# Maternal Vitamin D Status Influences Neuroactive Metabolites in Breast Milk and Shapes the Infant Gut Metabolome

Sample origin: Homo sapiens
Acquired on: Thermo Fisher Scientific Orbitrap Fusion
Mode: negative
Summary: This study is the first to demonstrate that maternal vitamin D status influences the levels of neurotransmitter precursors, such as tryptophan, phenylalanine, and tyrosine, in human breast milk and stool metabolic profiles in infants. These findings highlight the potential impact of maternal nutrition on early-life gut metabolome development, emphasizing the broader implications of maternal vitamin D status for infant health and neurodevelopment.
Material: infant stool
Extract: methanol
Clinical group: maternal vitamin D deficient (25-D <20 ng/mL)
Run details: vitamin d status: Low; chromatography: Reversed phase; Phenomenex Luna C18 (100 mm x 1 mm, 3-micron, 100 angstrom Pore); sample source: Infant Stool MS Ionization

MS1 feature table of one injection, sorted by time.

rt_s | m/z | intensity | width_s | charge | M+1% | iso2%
270 | 377.9888 | 8.1e4 | 17 | - | - | -
271 | 448.1513 | 2.2e4 | 12 | - | - | -
271 | 133.0535 | 5.5e4 | 7 | - | - | -
271 | 135.0311 | 2.4e4 | 9 | - | - | -
272 | 147.0299 | 5.6e4 | 14 | - | - | -
273 | 131.0714 | 7.3e4 | 27 | - | - | -
273 | 375.0255 | 9.3e4 | 18 | - | - | -
273 | 112.9855 | 2.9e4 | 19 | - | - | -
275 | 202.0716 | 2.7e4 | 6 | - | - | -
278 | 111.0199 | 8.3e4 | 15 | 1 | 6 | -
278 | 145.0506 | 3.4e4 | 11 | - | - | -
278 | 290.0881 | 1.3e5 | 29 | 1 | 12 | -
278 | 314.0550 | 6.1e4 | 20 | 1 | 12 | -
278 | 276.0176 | 4.5e4 | 25 | - | - | -
279 | 160.0615 | 1.3e5 | 7 | - | - | -
279 | 131.0713 | 6.9e4 | 3 | - | - | -
279 | 321.0150 | 2.4e4 | 23 | 1 | 11 | -
279 | 333.9263 | 2.8e4 | 30 | - | - | -
281 | 420.1986 | 4.1e4 | 29 | 1 | 24 | -
281 | 112.9855 | 2.9e4 | 2 | - | - | -
281 | 131.0713 | 6.6e4 | 3 | - | - | -
282 | 166.0179 | 1.2e5 | 11 | 1 | 10 | -
282 | 144.0666 | 5.4e4 | 21 | - | - | -
282 | 247.9625 | 2.3e4 | 20 | - | - | -
283 | 341.9536 | 3.8e4 | 16 | - | - | -
283 | 152.0232 | 3.1e4 | 16 | - | - | -
284 | 129.0557 | 9.2e4 | 117 | - | - | -
285 | 111.0199 | 5.8e4 | 2 | - | - | -
285 | 121.0294 | 3.9e4 | 39 | - | - | -
285 | 250.9514 | 3.0e4 | 16 | - | - | -
285 | 313.9591 | 2.8e4 | 16 | - | - | -
286 | 145.0142 | 4.1e4 | 9 | - | - | -
286 | 296.9562 | 3.4e4 | 14 | 1 | 9 | 38
287 | 352.8532 | 3.9e4 | 14 | - | - | -
288 | 166.0179 | 9.0e4 | 7 | - | - | -
288 | 207.9311 | 7.9e4 | 18 | - | - | -
288 | 111.0199 | 4.8e4 | 8 | - | - | -
288 | 231.0987 | 2.3e4 | 18 | - | - | -
288 | 190.9285 | 5.6e4 | 21 | - | - | -
288 | 146.9386 | 3.8e4 | 23 | - | - | -
288 | 261.8510 | 3.3e4 | 15 | - | - | -
288 | 233.9308 | 2.8e4 | 16 | - | - | -
289 | 131.0713 | 7.1e4 | 5 | - | - | -
289 | 145.0506 | 3.4e4 | 8 | - | - | -
289 | 158.0823 | 1.2e5 | 177 | - | - | -
290 | 145.9308 | 7.2e4 | 22 | - | - | -
290 | 145.0142 | 4.2e4 | 14 | - | - | -
290 | 245.9469 | 2.6e4 | 29 | - | - | -
291 | 117.9286 | 9.6e4 | 29 | - | - | -
292 | 114.9340 | 3.7e4 | 26 | - | - | -
293 | 131.0713 | 6.5e4 | 13 | - | - | -
293 | 243.0623 | 2.5e4 | 17 | - | - | -
294 | 378.8689 | 2.4e4 | 8 | - | - | -
295 | 172.9542 | 2.2e4 | 10 | - | - | -
295 | 288.9608 | 3.5e4 | 3 | - | - | -
295 | 303.9886 | 2.6e4 | 20 | - | - | -
296 | 144.0666 | 5.5e4 | 16 | - | - | -
298 | 145.0506 | 3.3e4 | 7 | - | - | -
300 | 199.9417 | 2.6e4 | 58 | - | - | -
301 | 289.9686 | 2.3e4 | 32 | - | - | -
302 | 189.0598 | 3.6e4 | 26 | - | - | -
302 | 361.9575 | 1.4e5 | 31 | 1 | 9 | 4
304 | 114.9341 | 3.2e4 | 8 | - | - | -
305 | 358.9942 | 3.2e4 | 23 | - | - | -
305 | 361.0886 | 2.7e4 | 23 | - | - | -
305 | 217.9447 | 2.1e4 | 27 | - | - | -
306 | 407.1669 | 3.0e4 | 48 | - | - | -
307 | 333.0953 | 1.2e5 | 22 | - | - | -
307 | 257.0280 | 7.5e4 | 32 | - | - | -
307 | 285.9621 | 6.2e4 | 31 | - | - | -
307 | 133.0142 | 2.7e4 | 22 | - | - | -
307 | 235.0460 | 2.2e4 | 23 | - | - | -
307 | 391.0193 | 2.0e4 | 31 | - | - | -
308 | 119.0233 | 9.6e4 | 11 | - | - | -
308 | 273.0020 | 5.4e4 | 31 | 1 | 11 | -
308 | 410.9874 | 3.2e4 | 27 | - | - | -
308 | 468.0748 | 2.6e4 | 5 | - | - | -
308 | 133.0506 | 9.7e4 | 5 | - | - | -
309 | 408.9920 | 8.1e4 | 28 | - | - | -
309 | 158.0823 | 1.0e5 | 17 | - | - | -
310 | 144.0665 | 4.7e4 | 2 | - | - | -
315 | 189.0405 | 1.2e5 | 6 | - | - | -
315 | 406.9916 | 3.4e4 | 28 | - | - | -
315 | 133.0506 | 9.0e4 | 7 | - | - | -
316 | 145.0506 | 3.2e4 | 4 | - | - | -
317 | 114.9341 | 3.0e4 | 7 | - | - | -
319 | 119.0234 | 6.7e4 | 3 | - | - | -
319 | 290.9656 | 4.6e4 | 37 | - | - | -
319 | 576.9216 | 4.1e4 | 30 | - | - | -
319 | 459.9032 | 2.0e4 | 19 | - | - | -
319 | 147.0298 | 8.0e4 | 5 | - | - | -
319 | 260.9340 | 3.6e4 | 37 | - | - | -
320 | 145.0505 | 3.0e4 | 2 | - | - | -
321 | 165.0417 | 3.4e4 | 4 | - | - | -
321 | 191.0132 | 2.9e4 | 21 | - | - | -
321 | 119.0234 | 6.4e4 | 8 | - | - | -
322 | 147.0299 | 1.3e5 | 2 | - | - | -
323 | 321.0824 | 2.5e4 | 34 | - | - | -
323 | 165.0418 | 5.3e4 | 2 | - | - | -
325 | 133.0506 | 1.0e5 | 10 | - | - | -
325 | 175.0248 | 6.7e4 | 11 | - | - | -
326 | 117.9284 | 7.8e4 | 8 | - | - | -
326 | 287.8667 | 5.0e4 | 48 | - | - | -
327 | 114.9341 | 3.4e4 | 7 | - | - | -
327 | 131.0713 | 6.5e4 | 13 | - | - | -
327 | 144.0666 | 5.6e4 | 24 | - | - | -
327 | 119.0241 | 3.2e4 | 3 | - | - | -
327 | 117.9285 | 7.5e4 | 2 | - | - | -
330 | 172.9542 | 2.3e4 | 23 | - | - | -
331 | 121.0294 | 4.3e4 | 47 | - | - | -
331 | 103.0400 | 3.6e4 | 9 | - | - | -
331 | 145.0506 | 3.4e4 | 11 | - | - | -
331 | 129.0557 | 9.8e4 | 24 | - | - | -
331 | 387.0600 | 2.2e4 | 31 | - | - | -
332 | 117.9285 | 7.8e4 | 4 | - | - | -
332 | 314.0551 | 1.2e5 | 23 | - | - | -
332 | 317.9677 | 6.2e4 | 19 | - | - | -
333 | 114.9340 | 3.7e4 | 12 | - | - | -
333 | 133.0506 | 1.1e5 | 7 | - | - | -
333 | 112.9855 | 3.5e4 | 20 | - | - | -
334 | 117.9285 | 8.3e4 | 3 | - | - | -
334 | 273.9783 | 3.6e4 | 14 | - | - | -
334 | 378.8690 | 2.4e4 | 80 | - | - | -
335 | 148.0332 | 2.6e4 | 24 | - | - | -
336 | 121.0294 | 4.0e4 | 5 | - | - | -
336 | 130.0509 | 5.2e4 | 8 | - | - | -
337 | 145.9308 | 6.1e4 | 11 | - | - | -
337 | 158.0823 | 1.2e5 | 13 | - | - | -
337 | 103.0399 | 3.8e4 | 2 | - | - | -
339 | 117.9285 | 8.2e4 | 4 | - | - | -
340 | 247.9625 | 5.1e4 | 20 | - | - | -
340 | 130.0509 | 5.0e4 | 3 | - | - | -
340 | 253.0930 | 2.2e4 | 24 | - | - | -
340 | 117.0556 | 3.0e4 | 39 | - | - | -
340 | 225.0616 | 2.1e4 | 77 | - | - | -
341 | 245.9469 | 6.1e4 | 29 | - | - | -
341 | 246.9549 | 2.9e4 | 20 | - | - | -
341 | 189.0405 | 1.2e5 | 7 | - | - | -
341 | 145.0506 | 3.7e4 | 7 | - | - | -
342 | 158.0823 | 1.2e5 | 3 | - | - | -
342 | 142.0509 | 2.2e4 | 45 | - | - | -
342 | 112.9855 | 3.3e4 | 13 | - | - | -
343 | 201.9572 | 2.3e4 | 25 | - | - | -
343 | 202.0844 | 2.1e4 | 29 | - | - | -
344 | 158.0823 | 1.3e5 | 6 | - | - | -
344 | 133.0506 | 1.1e5 | 3 | - | - | -
347 | 133.0506 | 1.0e5 | 3 | - | - | -
347 | 146.9386 | 4.6e4 | 15 | - | - | -
347 | 129.0557 | 9.9e4 | 15 | - | - | -
347 | 207.9312 | 8.4e4 | 18 | - | - | -
347 | 121.0294 | 4.3e4 | 17 | - | - | -
347 | 478.1801 | 2.1e4 | 28 | 1 | 27 | -
348 | 174.0772 | 3.3e4 | 27 | - | - | -
348 | 145.9308 | 8.0e4 | 11 | - | - | -
348 | 222.0408 | 7.9e4 | 27 | - | - | -
348 | 112.9855 | 3.6e4 | 9 | - | - | -
350 | 162.9824 | 2.7e4 | 246 | - | - | -
351 | 158.0823 | 1.2e5 | 7 | - | - | -
351 | 129.0557 | 9.6e4 | 7 | - | - | -
351 | 117.9286 | 8.2e4 | 10 | - | - | -
351 | 131.0713 | 7.6e4 | 39 | - | - | -
351 | 145.0506 | 3.8e4 | 8 | - | - | -
351 | 146.9386 | 5.1e4 | 5 | - | - | -
352 | 290.0882 | 9.3e4 | 48 | - | - | -
352 | 207.9312 | 9.3e4 | 4 | - | - | -
353 | 145.9308 | 9.4e4 | 9 | - | - | -
355 | 202.0715 | 2.4e4 | 6 | - | - | -
356 | 114.9340 | 3.6e4 | 25 | - | - | -
356 | 145.0506 | 3.5e4 | 2 | - | - | -
357 | 158.0823 | 1.2e5 | 2 | - | - | -
359 | 112.9855 | 3.5e4 | 5 | - | - | -
360 | 147.0299 | 1.2e5 | 2 | - | - | -
360 | 121.0294 | 4.1e4 | 6 | - | - | -
361 | 158.0823 | 1.2e5 | 9 | - | - | -
361 | 147.0299 | 1.1e5 | 7 | - | - | -
361 | 202.0714 | 2.5e4 | 3 | - | - | -
362 | 146.9386 | 5.5e4 | 11 | - | - | -
362 | 145.0506 | 3.6e4 | 4 | - | - | -
362 | 144.0666 | 5.3e4 | 7 | - | - | -
363 | 112.9855 | 3.4e4 | 3 | - | - | -
363 | 103.0400 | 2.6e4 | 9 | - | - | -
364 | 129.0557 | 9.8e4 | 11 | - | - | -
364 | 121.0294 | 4.2e4 | 9 | - | - | -
365 | 350.1089 | 2.2e4 | 22 | - | - | -
367 | 112.9855 | 3.6e4 | 2 | - | - | -
368 | 145.0506 | 3.6e4 | 7 | - | - | -
369 | 207.9312 | 1.1e5 | 17 | - | - | -
369 | 145.9308 | 1.0e5 | 13 | 1 | 3 | -
369 | 261.8510 | 5.4e4 | 171 | - | - | -
370 | 114.9340 | 3.3e4 | 22 | - | - | -
370 | 144.9233 | 2.4e4 | 169 | 1 | 13 | -
371 | 129.0557 | 9.7e4 | 9 | - | - | -
372 | 219.0775 | 4.0e4 | 23 | - | - | -
372 | 145.0506 | 3.4e4 | 4 | - | - | -
372 | 207.9311 | 1.0e5 | 4 | - | - | -
374 | 131.0713 | 6.9e4 | 6 | - | - | -
375 | 192.9289 | 2.1e4 | 75 | - | - | -
375 | 144.0666 | 5.9e4 | 19 | - | - | -
375 | 121.0294 | 4.1e4 | 3 | - | - | -
375 | 202.0715 | 2.2e4 | 4 | - | - | -
